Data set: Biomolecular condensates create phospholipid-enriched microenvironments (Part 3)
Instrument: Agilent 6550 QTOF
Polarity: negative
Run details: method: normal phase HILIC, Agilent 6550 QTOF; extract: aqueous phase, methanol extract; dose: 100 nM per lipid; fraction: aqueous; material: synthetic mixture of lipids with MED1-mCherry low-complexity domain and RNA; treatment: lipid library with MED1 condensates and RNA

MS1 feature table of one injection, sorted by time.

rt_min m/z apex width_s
9.17 284.941 1.4e4 22
9.17 368.016 1.1e4 23
9.17 250.011 9.7e3 20
9.17 649.061 9.2e3 16
9.17 491.012 9.1e3 16
9.17 450.020 8.9e3 13
9.18 317.032 1.9e4 5
9.18 467.008 1.9e4 13
9.18 101.061 1.6e4 67
9.18 469.018 1.2e4 25
9.18 365.013 9.2e3 21
9.18 218.945 9.0e3 14
9.18 479.017 7.7e3 10
9.20 205.033 1.1e4 9
9.20 335.837 1.0e4 8
9.20 523.010 9.8e3 12
9.20 459.008 9.8e3 20
9.20 202.947 8.6e3 15
9.20 167.020 8.1e3 7
9.21 699.008 3.8e4 9
9.21 464.977 2.9e4 13
9.21 610.073 2.0e4 8
9.21 424.992 1.8e4 5
9.21 215.347 1.8e4 26
9.21 270.992 1.7e4 13
9.21 302.009 1.6e4 13
9.21 693.019 1.3e4 9
9.21 179.883 1.3e4 18
9.21 329.014 1.1e4 12
9.21 429.015 9.6e3 24
9.21 1067.004 8.6e3 4
9.23 753.063 2.0e4 10
9.23 720.996 1.4e4 10
9.23 248.582 1.3e4 24
9.23 528.956 1.3e4 7
9.23 667.123 1.1e4 5
9.23 257.860 1.1e4 18
9.23 372.001 9.9e3 5
9.23 1103.071 9.6e3 4
9.23 231.005 9.6e3 13
